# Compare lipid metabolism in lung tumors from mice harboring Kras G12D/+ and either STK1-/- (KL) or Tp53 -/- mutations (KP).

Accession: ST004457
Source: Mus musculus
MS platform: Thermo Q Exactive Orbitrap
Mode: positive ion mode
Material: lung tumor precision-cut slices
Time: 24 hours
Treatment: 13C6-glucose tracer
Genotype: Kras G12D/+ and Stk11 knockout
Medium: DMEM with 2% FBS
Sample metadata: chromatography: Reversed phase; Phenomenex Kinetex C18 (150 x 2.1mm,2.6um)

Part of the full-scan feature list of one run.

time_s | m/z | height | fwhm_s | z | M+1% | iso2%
469 | 389.268 | 2.2e6 | 5 | 1 | 24 | 4
469 | 532.337 | 1.5e6 | 6 | - | - | -
469 | 353.324 | 6.9e6 | 12 | 1 | 11 | 5
469 | 335.294 | 1.3e6 | 12 | 1 | 25 | -
469 | 514.380 | 1.1e6 | 6 | - | - | -
469 | 513.365 | 9.7e5 | 5 | 1 | 23 | -
469 | 520.316 | 8.2e5 | 6 | 1 | 39 | -
470 | 510.355 | 6.6e6 | 6 | 1 | 26 | 5
471 | 556.397 | 2.0e6 | 6 | 1 | 32 | 8
471 | 532.366 | 1.4e6 | 5 | 1 | 26 | -
472 | 530.324 | 2.2e6 | 5 | 1 | 29 | -
472 | 327.232 | 2.0e6 | 6 | 1 | 23 | -
472 | 491.344 | 1.3e6 | 11 | - | - | -
472 | 514.355 | 1.1e6 | 5 | - | - | -
472 | 396.347 | 9.4e5 | 6 | 1 | 23 | -
473 | 417.332 | 5.8e6 | 7 | 1 | 24 | 2
474 | 440.305 | 2.3e6 | 7 | - | - | -
474 | 548.371 | 1.2e6 | 6 | 1 | 34 | 8
475 | 473.340 | 8.6e6 | 6 | 1 | 24 | 4
476 | 468.308 | 1.1e6 | 6 | 1 | 22 | -
476 | 341.247 | 7.9e5 | 5 | 1 | 24 | -
476 | 460.280 | 7.7e6 | 8 | 1 | 24 | 3
476 | 406.294 | 1.5e6 | 6 | 1 | 22 | -
476 | 443.323 | 1.4e6 | 6 | 1 | 20 | -
476 | 415.316 | 9.4e5 | 5 | 1 | 26 | -
477 | 403.284 | 1.9e6 | 6 | 1 | 29 | 5
477 | 355.283 | 1.9e6 | 8 | 1 | 22 | 4
477 | 263.237 | 1.6e6 | 6 | 1 | 19 | -
477 | 358.294 | 1.5e6 | 5 | 1 | 18 | -
477 | 337.274 | 9.4e5 | 5 | 1 | 23 | -
477 | 340.284 | 8.4e5 | 6 | 1 | 24 | -
477 | 462.295 | 2.0e6 | 7 | 1 | 23 | -
477 | 382.294 | 1.0e6 | 5 | 1 | 20 | -
478 | 379.284 | 2.4e6 | 5 | 1 | 24 | 5
478 | 377.266 | 1.2e6 | 5 | 1 | 24 | -
478 | 305.247 | 9.7e5 | 6 | 1 | 26 | -
478 | 401.266 | 1.3e6 | 4 | 1 | 26 | -
479 | 356.352 | 9.8e5 | 6 | - | - | -
480 | 338.342 | 7.5e6 | 6 | 1 | 23 | 2
480 | 378.334 | 3.4e6 | 3 | 1 | 23 | -
480 | 327.227 | 2.4e6 | 3 | - | - | -
480 | 506.361 | 1.2e6 | 8 | 1 | 29 | -
483 | 508.377 | 1.9e6 | 6 | 1 | 31 | 5
485 | 546.353 | 3.9e6 | 6 | 1 | 28 | 5
486 | 527.381 | 3.6e6 | 6 | 1 | 24 | 7
486 | 1026.612 | 8.5e5 | 4 | 1 | 63 | 39
487 | 994.593 | 1.2e6 | 4 | 1 | 55 | 19
487 | 1016.575 | 1.2e6 | 4 | 1 | 56 | 22
487 | 581.243 | 7.9e5 | 6 | 1 | 32 | -
488 | 1290.630 | 3.6e6 | 4 | 1 | 80 | 30
488 | 947.553 | 2.4e6 | 5 | 1 | 51 | 15
488 | 972.481 | 1.6e6 | 4 | 2 | 112 | -
488 | 669.331 | 1.1e6 | 5 | 1 | 43 | 9
488 | 686.358 | 1.0e6 | 5 | 1 | 38 | 9
488 | 974.958 | 9.1e5 | 4 | 2 | 121 | -
488 | 656.808 | 8.6e5 | 5 | 2 | 74 | -
488 | 659.286 | 9.2e6 | 5 | 1 | 35 | 7
488 | 697.361 | 4.1e6 | 5 | 1 | 35 | 8
488 | 696.353 | 3.5e6 | 6 | - | - | -
488 | 1295.585 | 1.4e6 | 4 | 1 | 75 | 26
488 | 675.260 | 1.2e6 | 6 | 1 | 34 | 8
489 | 686.439 | 8.0e5 | 6 | 1 | 40 | -
490 | 595.505 | 1.5e6 | 7 | 1 | 37 | 7
491 | 504.306 | 1.1e6 | 6 | 1 | 26 | -
491 | 608.393 | 9.5e5 | 6 | 1 | 37 | -
492 | 622.408 | 1.5e6 | 7 | 1 | 34 | 9
494 | 690.640 | 9.9e5 | 7 | 1 | 48 | 12
498 | 549.362 | 2.9e6 | 6 | 1 | 23 | 7
498 | 562.327 | 1.5e6 | 6 | 1 | 28 | 6
499 | 1047.735 | 3.8e6 | 4 | 1 | 55 | 18
499 | 707.666 | 4.2e6 | 5 | 1 | 47 | 12
499 | 1050.745 | 1.1e6 | 4 | 1 | 56 | 20
501 | 686.439 | 1.3e6 | 6 | 1 | 37 | 6
501 | 828.538 | 9.8e5 | 9 | 1 | 46 | -
501 | 733.606 | 1.3e6 | 5 | 1 | 48 | 10
502 | 715.583 | 1.5e6 | 4 | 1 | 43 | 11
504 | 963.642 | 4.9e6 | 4 | 1 | 47 | 15
504 | 504.306 | 3.7e6 | 6 | 1 | 28 | 4
504 | 985.624 | 1.3e6 | 5 | 1 | 54 | 18
504 | 966.652 | 9.1e5 | 4 | 1 | 38 | 13
505 | 611.500 | 2.5e6 | 5 | 1 | 38 | 7
505 | 680.450 | 2.0e6 | 5 | 1 | 34 | 9
505 | 633.482 | 1.2e6 | 6 | 1 | 35 | 10
505 | 700.455 | 8.8e5 | 5 | 1 | 37 | 9
506 | 523.325 | 2.3e6 | 6 | 1 | 28 | 5
508 | 686.554 | 1.7e6 | 5 | 1 | 39 | 11
508 | 683.544 | 9.3e5 | 5 | 1 | 42 | 17
508 | 689.564 | 8.0e5 | 5 | 1 | 37 | 11
510 | 550.388 | 1.1e6 | 6 | 1 | 33 | 5
512 | 612.504 | 8.2e5 | 5 | 1 | 19 | -
514 | 543.419 | 1.9e6 | 5 | 1 | 30 | 6
520 | 777.493 | 1.0e6 | 10 | 1 | 44 | 13
524 | 673.590 | 8.8e5 | 6 | 1 | 52 | 11
526 | 830.555 | 1.7e6 | 7 | 1 | 49 | -
527 | 508.377 | 3.0e6 | 7 | 1 | 29 | 4
527 | 565.400 | 1.9e6 | 7 | 1 | 32 | 5
527 | 809.679 | 8.8e5 | 4 | 1 | 42 | 11
528 | 538.387 | 1.0e6 | 6 | 1 | 26 | 5
528 | 508.413 | 2.4e6 | 6 | 1 | 30 | 4
529 | 852.538 | 1.2e6 | 16 | 1 | 48 | -
530 | 510.392 | 2.8e6 | 6 | 1 | 29 | 4
533 | 501.371 | 1.4e6 | 6 | 1 | 31 | 6
533 | 875.790 | 8.7e5 | 28 | - | - | -
538 | 629.509 | 5.6e6 | 6 | 1 | 38 | 7
538 | 595.503 | 1.5e6 | 5 | 1 | 37 | 9
539 | 828.537 | 3.1e6 | 11 | 1 | 49 | -
539 | 587.475 | 1.8e6 | 5 | 1 | 40 | -
539 | 611.498 | 1.3e6 | 6 | 1 | 60 | -
549 | 731.571 | 8.2e5 | 5 | 1 | 41 | 9
551 | 724.605 | 8.9e5 | 4 | 1 | 44 | 15
552 | 792.565 | 9.9e5 | 15 | - | - | -
552 | 761.496 | 1.4e6 | 5 | 1 | 45 | 9
554 | 812.542 | 2.1e6 | 22 | 1 | 40 | -
554 | 772.513 | 9.6e5 | 7 | 1 | 43 | -
555 | 552.402 | 1.4e6 | 5 | 1 | 34 | 9
555 | 770.497 | 8.7e5 | 22 | - | - | -
557 | 601.491 | 1.7e6 | 6 | 1 | 40 | 16
557 | 635.496 | 1.2e6 | 4 | 1 | 35 | 7
557 | 790.558 | 8.1e6 | 17 | 1 | 44 | -
557 | 959.491 | 1.4e6 | 5 | 1 | 57 | 23
558 | 752.486 | 9.0e5 | 5 | 1 | 41 | -
564 | 761.497 | 1.7e6 | 6 | 1 | 41 | 9
565 | 774.528 | 1.0e6 | 8 | 1 | 51 | -
566 | 695.630 | 1.5e6 | 5 | 1 | 43 | 11
567 | 619.614 | 6.4e6 | 4 | 1 | 44 | 9
570 | 595.505 | 2.1e6 | 5 | 1 | 37 | 8
570 | 635.497 | 1.3e6 | 5 | 1 | 38 | 8
571 | 810.526 | 1.4e6 | 13 | 1 | 45 | -
571 | 508.436 | 8.6e5 | 6 | 1 | 34 | 29
576 | 828.538 | 2.1e6 | 7 | 1 | 49 | -
579 | 838.559 | 1.4e6 | 28 | 1 | 46 | -
580 | 836.543 | 9.0e5 | 17 | - | - | -
581 | 823.657 | 3.5e6 | 4 | 1 | 58 | 17
581 | 744.517 | 1.2e6 | 10 | 1 | 48 | -
581 | 1073.923 | 9.8e5 | 5 | 1 | 78 | 33
581 | 933.571 | 9.0e5 | 5 | 1 | 49 | 18
582 | 622.444 | 2.0e6 | 5 | 1 | 33 | 8
582 | 854.554 | 8.4e5 | 21 | 1 | 47 | -
584 | 671.645 | 2.4e6 | 4 | 1 | 48 | 9
587 | 814.559 | 2.4e6 | 22 | 1 | 45 | -
587 | 751.558 | 1.1e6 | 6 | 1 | 48 | 14
587 | 763.598 | 8.2e5 | 5 | 1 | 48 | 77
588 | 749.553 | 1.3e6 | 7 | - | - | -
589 | 826.616 | 1.0e6 | 4 | 1 | 47 | 16
590 | 803.543 | 4.5e6 | 4 | 1 | 50 | 15
590 | 606.476 | 2.8e6 | 5 | 1 | 32 | 6
590 | 798.587 | 1.8e6 | 4 | 1 | 42 | 12
590 | 852.538 | 1.3e6 | 8 | 1 | 53 | -
592 | 770.532 | 9.4e5 | 19 | - | - | -
594 | 941.576 | 1.7e6 | 5 | 1 | 58 | -
594 | 673.589 | 1.6e6 | 44 | 1 | 50 | -
597 | 917.576 | 2.0e6 | 5 | 1 | 56 | -
597 | 768.515 | 8.1e5 | 7 | 1 | 42 | -
598 | 597.520 | 1.2e6 | 5 | 1 | 41 | 8
602 | 818.590 | 1.2e6 | 17 | - | - | -
602 | 827.708 | 2.3e6 | 4 | 1 | 50 | 14
603 | 849.693 | 1.4e6 | 16 | 1 | 54 | 16
603 | 620.491 | 8.9e5 | 5 | 1 | 33 | -
605 | 510.451 | 2.4e6 | 7 | - | - | -
605 | 775.566 | 1.3e6 | 11 | - | - | -
605 | 774.603 | 9.7e5 | 5 | 1 | 56 | 88
606 | 862.624 | 8.8e5 | 6 | 1 | 56 | 19
606 | 725.543 | 8.4e5 | 5 | 1 | 50 | 26
606 | 657.234 | 1.7e6 | 5 | 1 | 26 | 5
607 | 879.741 | 9.9e5 | 49 | 1 | 55 | -
608 | 521.456 | 6.4e6 | 6 | 1 | 35 | 7
608 | 580.433 | 2.3e6 | 5 | 1 | 34 | 8
608 | 710.496 | 2.0e6 | 6 | 1 | 37 | 11
608 | 715.451 | 1.5e6 | 6 | 1 | 40 | 10
608 | 693.469 | 1.3e6 | 6 | 1 | 39 | -
608 | 905.756 | 1.1e6 | 43 | - | - | -
608 | 524.466 | 1.6e6 | 6 | 1 | 36 | 11
608 | 749.549 | 1.2e6 | 8 | - | - | -
610 | 694.501 | 1.7e6 | 5 | 1 | 38 | 13
610 | 777.573 | 1.3e6 | 11 | 1 | 47 | -
610 | 697.511 | 1.2e6 | 5 | 1 | 42 | 19
611 | 623.644 | 8.4e6 | 4 | 1 | 43 | 9
611 | 962.925 | 1.2e6 | 5 | 1 | 73 | 28
612 | 775.490 | 9.1e5 | 5 | 1 | 47 | -
612 | 810.527 | 8.9e5 | 12 | - | - | -
612 | 522.472 | 8.0e5 | 7 | 1 | 33 | -
613 | 668.634 | 4.2e6 | 28 | 1 | 45 | -
613 | 920.770 | 4.1e6 | 50 | 1 | 64 | 21
613 | 948.801 | 2.1e6 | 47 | 1 | 67 | -
613 | 821.741 | 1.8e6 | 28 | - | - | -
613 | 870.754 | 8.6e5 | 42 | - | - | -
613 | 664.602 | 7.9e5 | 23 | 1 | 51 | -
614 | 874.785 | 9.0e6 | 28 | 1 | 59 | 17
614 | 894.754 | 7.0e6 | 25 | 1 | 60 | 18
614 | 924.801 | 6.0e6 | 29 | 1 | 61 | 22
614 | 968.769 | 5.4e6 | 25 | 1 | 69 | 29
614 | 606.449 | 3.9e6 | 5 | 1 | 32 | 8
614 | 816.574 | 2.7e6 | 6 | 1 | 45 | -
614 | 545.456 | 2.6e6 | 4 | 1 | 34 | -
614 | 814.558 | 2.3e6 | 10 | 1 | 49 | -
614 | 737.640 | 1.5e6 | 7 | 1 | 47 | -
614 | 930.790 | 1.4e6 | 26 | 1 | 76 | 27
614 | 880.775 | 1.3e6 | 26 | - | - | -
614 | 898.786 | 1.0e6 | 38 | 1 | 67 | -
614 | 974.816 | 9.1e5 | 26 | 1 | 75 | -
614 | 774.564 | 3.8e6 | 15 | 1 | 47 | -
614 | 889.498 | 3.1e6 | 4 | 1 | 52 | 17
614 | 722.532 | 1.5e6 | 5 | 1 | 41 | 16
614 | 734.496 | 1.1e6 | 4 | 1 | 41 | -
615 | 649.660 | 4.2e6 | 3 | 1 | 46 | 10
616 | 820.547 | 5.9e6 | 6 | 1 | 49 | -
617 | 841.641 | 1.4e6 | 5 | 1 | 60 | 15
617 | 759.621 | 1.3e6 | 11 | 1 | 56 | -
617 | 595.470 | 1.0e6 | 6 | 1 | 54 | -
618 | 741.466 | 1.6e6 | 8 | - | - | -
619 | 784.511 | 8.3e5 | 5 | 1 | 52 | -
619 | 719.484 | 3.4e6 | 9 | 1 | 39 | 8
619 | 550.481 | 2.0e6 | 7 | 1 | 31 | -
620 | 758.531 | 9.7e5 | 5 | 1 | 35 | -
620 | 796.547 | 7.7e6 | 6 | 1 | 43 | -
620 | 867.516 | 5.4e6 | 6 | 1 | 52 | 15
620 | 736.511 | 5.1e6 | 9 | 1 | 43 | 12
620 | 831.495 | 3.5e6 | 6 | 1 | 52 | 14
620 | 571.471 | 1.4e6 | 6 | 1 | 43 | -
620 | 890.562 | 1.3e6 | 10 | 1 | 56 | -
621 | 855.526 | 1.2e6 | 6 | 1 | 52 | -
621 | 850.541 | 8.6e5 | 14 | 1 | 48 | -
622 | 650.475 | 5.7e6 | 6 | 1 | 37 | -
622 | 663.518 | 1.9e6 | 6 | 1 | 37 | 71
622 | 536.467 | 1.8e6 | 6 | 1 | 42 | 19
622 | 843.517 | 1.8e6 | 6 | 1 | 63 | 19
622 | 657.498 | 1.7e6 | 6 | - | - | -
622 | 656.495 | 1.3e6 | 7 | - | - | -
622 | 658.502 | 1.2e6 | 6 | - | - | -
622 | 580.514 | 8.4e5 | 9 | - | - | -
622 | 653.485 | 7.0e6 | 6 | 1 | 44 | 24
622 | 825.505 | 3.9e6 | 5 | 1 | 52 | 16
622 | 860.543 | 3.2e6 | 6 | 1 | 57 | 18
622 | 659.505 | 2.1e6 | 6 | 1 | 58 | 107
622 | 807.495 | 1.3e6 | 5 | 1 | 60 | 20
622 | 752.506 | 9.9e5 | 7 | - | - | -
623 | 865.498 | 1.0e6 | 5 | 1 | 58 | -
623 | 667.532 | 9.4e5 | 6 | 1 | 46 | -
623 | 590.480 | 8.2e5 | 5 | 1 | 35 | -
623 | 801.506 | 7.3e6 | 5 | 1 | 52 | 14
623 | 836.543 | 6.0e6 | 5 | 1 | 42 | -
623 | 819.516 | 3.7e6 | 5 | 1 | 48 | 13
623 | 756.517 | 2.8e6 | 6 | 1 | 39 | -
623 | 783.495 | 2.7e6 | 5 | 1 | 45 | 12
623 | 841.498 | 2.0e6 | 5 | 1 | 49 | -
623 | 753.574 | 1.4e6 | 6 | 1 | 46 | 20
623 | 807.525 | 8.8e5 | 5 | 1 | 47 | -
623 | 750.565 | 8.5e5 | 5 | - | - | -
624 | 989.944 | 1.8e6 | 13 | - | - | -
624 | 993.742 | 8.0e5 | 7 | - | - | -
626 | 621.487 | 2.9e6 | 7 | 1 | 38 | 8
626 | 810.527 | 2.5e6 | 7 | 1 | 53 | -
626 | 753.506 | 1.6e6 | 6 | 1 | 44 | 11
626 | 793.500 | 1.5e6 | 5 | 1 | 43 | -
626 | 547.519 | 1.4e6 | 6 | 1 | 37 | -
626 | 992.739 | 1.2e6 | 8 | - | - | -
626 | 535.472 | 8.8e5 | 9 | 1 | 30 | -
626 | 540.503 | 4.3e6 | 5 | 1 | 32 | 7
626 | 776.580 | 2.0e6 | 8 | 1 | 55 | -
627 | 988.941 | 2.5e6 | 12 | - | - | -
627 | 729.543 | 1.2e6 | 5 | 1 | 39 | -
627 | 579.509 | 9.1e5 | 6 | - | - | -
627 | 767.482 | 3.6e6 | 6 | 1 | 51 | -
627 | 934.639 | 1.1e6 | 5 | 1 | 63 | 22
628 | 632.464 | 2.8e6 | 5 | 1 | 31 | 13
628 | 673.527 | 2.6e6 | 6 | 1 | 46 | 11
628 | 577.500 | 1.1e6 | 12 | - | - | -
628 | 599.493 | 1.1e6 | 5 | - | - | -
628 | 600.497 | 3.3e6 | 6 | 1 | 38 | 8
628 | 860.526 | 1.1e6 | 5 | 1 | 49 | -
629 | 874.543 | 5.5e6 | 5 | 1 | 52 | -
629 | 857.517 | 4.1e6 | 5 | 1 | 51 | -
629 | 877.554 | 1.7e6 | 6 | 1 | 51 | -
629 | 851.521 | 1.6e6 | 5 | 1 | 51 | 16
629 | 768.547 | 1.5e6 | 11 | 1 | 39 | -
629 | 879.499 | 8.5e5 | 5 | 1 | 52 | -
630 | 576.497 | 3.6e6 | 12 | - | - | -
630 | 692.522 | 8.3e5 | 5 | 1 | 46 | -
630 | 924.559 | 1.2e6 | 5 | 1 | 57 | 26
630 | 927.569 | 1.2e6 | 5 | 1 | 46 | 21
630 | 751.556 | 1.2e6 | 6 | 1 | 44 | -
630 | 905.756 | 1.1e6 | 12 | - | - | -
630 | 650.513 | 9.9e5 | 5 | 1 | 55 | -
631 | 948.800 | 2.1e6 | 26 | - | - | -
631 | 884.543 | 3.4e6 | 5 | 1 | 57 | 21
632 | 780.516 | 2.0e6 | 7 | 1 | 51 | -
632 | 695.502 | 1.2e6 | 5 | 1 | 53 | -
632 | 876.559 | 1.4e6 | 5 | - | - | -
632 | 778.522 | 7.9e5 | 4 | - | - | -
633 | 717.467 | 2.3e6 | 5 | 1 | 41 | 11
633 | 903.569 | 1.2e6 | 6 | 1 | 49 | 28
633 | 728.565 | 8.2e5 | 5 | 1 | 37 | 77
633 | 695.485 | 7.6e6 | 5 | 1 | 41 | 11
633 | 718.532 | 3.8e6 | 5 | 1 | 33 | 15
633 | 534.508 | 2.9e6 | 5 | 1 | 54 | -
633 | 536.515 | 2.8e6 | 5 | 1 | 45 | -
633 | 701.506 | 2.6e6 | 4 | 1 | 39 | 18
633 | 532.502 | 2.1e6 | 5 | - | - | -
633 | 530.495 | 1.6e6 | 5 | - | - | -
633 | 540.529 | 1.6e6 | 5 | 1 | 32 | -
633 | 533.505 | 1.5e6 | 5 | - | - | -
633 | 531.498 | 1.3e6 | 5 | - | - | -
633 | 715.522 | 1.1e6 | 5 | 1 | 50 | 36
633 | 548.555 | 1.1e6 | 5 | 1 | 42 | -
633 | 681.507 | 1.0e6 | 13 | 1 | 57 | 85
633 | 542.535 | 1.0e6 | 5 | 1 | 44 | -
633 | 546.549 | 9.8e5 | 5 | 1 | 56 | -
633 | 550.562 | 8.8e5 | 5 | 1 | 25 | -
633 | 723.487 | 8.4e5 | 5 | - | - | -
633 | 544.542 | 8.2e5 | 5 | - | - | -
634 | 860.543 | 4.1e6 | 5 | 1 | 57 | 15
634 | 538.522 | 2.7e6 | 5 | 1 | 32 | -
634 | 671.503 | 2.4e6 | 5 | 1 | 48 | 11
634 | 843.516 | 1.7e6 | 6 | 1 | 47 | -
634 | 529.492 | 1.3e6 | 5 | - | - | -
634 | 673.589 | 1.1e6 | 16 | - | - | -
634 | 791.483 | 1.4e6 | 5 | 1 | 47 | -
634 | 792.547 | 1.2e6 | 5 | 1 | 35 | -
634 | 812.528 | 1.1e6 | 5 | 1 | 33 | -
635 | 623.385 | 1.1e6 | 5 | 1 | 43 | -
635 | 777.506 | 8.5e6 | 5 | 1 | 43 | 10
635 | 769.501 | 6.4e6 | 6 | 1 | 52 | -
635 | 759.495 | 4.0e6 | 5 | 1 | 50 | 17
635 | 809.517 | 2.9e6 | 6 | - | - | -
635 | 829.553 | 1.2e6 | 6 | 1 | 46 | -
635 | 680.522 | 1.1e6 | 5 | 1 | 52 | -
635 | 783.525 | 1.1e6 | 6 | 1 | 40 | -
635 | 566.454 | 9.0e5 | 5 | 1 | 26 | -
635 | 794.532 | 8.9e5 | 7 | - | - | -
636 | 836.543 | 6.0e6 | 5 | 1 | 52 | -
636 | 826.543 | 2.4e6 | 6 | 1 | 50 | 16
636 | 720.517 | 2.0e6 | 6 | 1 | 37 | -
636 | 819.517 | 1.9e6 | 5 | 1 | 51 | -
636 | 817.498 | 1.6e6 | 6 | 1 | 47 | -
636 | 812.543 | 8.8e6 | 7 | 1 | 48 | 12
636 | 795.517 | 6.4e6 | 6 | 1 | 45 | 10
636 | 647.503 | 4.0e6 | 5 | 1 | 44 | 12
636 | 642.436 | 2.5e6 | 5 | 1 | 47 | 12
636 | 897.570 | 1.3e6 | 5 | - | - | -
637 | 561.487 | 1.7e6 | 5 | 1 | 38 | -
637 | 753.505 | 1.6e6 | 5 | 1 | 42 | -
637 | 818.563 | 1.1e6 | 6 | 1 | 37 | -
637 | 719.569 | 8.8e5 | 6 | 1 | 36 | -
637 | 801.535 | 8.3e5 | 6 | 1 | 44 | -
637 | 747.516 | 2.2e6 | 5 | 1 | 41 | -
637 | 729.505 | 2.0e6 | 5 | 1 | 47 | -
638 | 793.498 | 3.9e6 | 4 | 1 | 47 | -
638 | 794.562 | 1.6e6 | 5 | 1 | 39 | -
638 | 1543.029 | 8.8e5 | 4 | 1 | 59 | -
638 | 703.500 | 4.8e6 | 5 | 1 | 39 | -
638 | 711.495 | 2.2e6 | 5 | 1 | 43 | -
638 | 777.534 | 8.2e5 | 4 | - | - | -
639 | 1492.010 | 3.4e6 | 4 | 1 | 105 | 56
639 | 762.506 | 1.4e6 | 6 | 1 | 67 | -
639 | 806.568 | 1.0e6 | 9 | 1 | 61 | -
639 | 1513.993 | 1.0e6 | 3 | 1 | 118 | 106
640 | 743.482 | 7.5e6 | 5 | 1 | 38 | 5
640 | 1463.976 | 3.3e6 | 4 | 1 | 66 | 42
640 | 556.510 | 1.4e6 | 6 | - | - | -
640 | 1446.007 | 1.2e6 | 4 | 1 | 49 | -
640 | 1469.996 | 1.0e6 | 3 | 1 | 77 | 55
640 | 749.502 | 8.5e5 | 5 | - | - | -
640 | 689.534 | 8.1e5 | 13 | - | - | -
641 | 679.500 | 5.3e6 | 14 | 1 | 42 | -
641 | 564.537 | 3.9e6 | 6 | 1 | 37 | -
641 | 562.530 | 3.8e6 | 6 | 1 | 46 | -
641 | 560.523 | 3.5e6 | 5 | 1 | 56 | -
641 | 1448.014 | 3.2e6 | 5 | 1 | 85 | 40
641 | 558.517 | 2.3e6 | 6 | - | - | -
641 | 1459.019 | 1.8e6 | 4 | 1 | 70 | 36
641 | 780.551 | 1.4e6 | 6 | 1 | 58 | -
641 | 756.586 | 1.3e6 | 6 | 1 | 38 | 70
641 | 568.550 | 1.2e6 | 5 | 1 | 28 | -
641 | 752.573 | 1.0e6 | 7 | - | - | -
641 | 691.540 | 8.8e5 | 6 | - | - | -
641 | 778.522 | 8.2e5 | 7 | - | - | -
641 | 727.521 | 7.4e6 | 6 | 1 | 36 | 8
641 | 566.544 | 2.6e6 | 5 | 1 | 30 | -
641 | 559.520 | 1.5e6 | 6 | - | - | -
641 | 557.513 | 1.4e6 | 5 | - | - | -
641 | 685.520 | 9.0e5 | 14 | - | - | -
641 | 737.554 | 8.1e5 | 5 | - | - | -
642 | 1604.025 | 4.9e6 | 4 | 1 | 87 | 51
642 | 838.559 | 4.7e6 | 10 | 1 | 55 | 15
642 | 608.464 | 2.8e6 | 6 | 1 | 39 | -
642 | 664.602 | 1.4e6 | 24 | 1 | 45 | -
642 | 687.527 | 1.0e6 | 14 | 1 | 66 | -
642 | 686.524 | 8.7e5 | 8 | - | - | -
642 | 803.521 | 6.0e6 | 6 | 1 | 46 | 16
642 | 822.563 | 5.2e6 | 6 | 1 | 48 | -
642 | 667.500 | 1.7e6 | 5 | 1 | 44 | 26
642 | 971.788 | 1.7e6 | 16 | - | - | -
642 | 985.601 | 1.1e6 | 5 | 1 | 78 | -
642 | 1621.050 | 1.0e6 | 4 | 1 | 84 | -
642 | 1611.049 | 8.2e5 | 3 | 1 | 63 | -
643 | 905.513 | 3.2e6 | 5 | 1 | 48 | 19
643 | 821.532 | 3.1e6 | 7 | 1 | 55 | 19
643 | 664.490 | 2.6e6 | 4 | 1 | 36 | 20
643 | 1766.057 | 2.6e6 | 4 | 1 | 107 | 53
643 | 881.778 | 2.0e6 | 36 | - | - | -
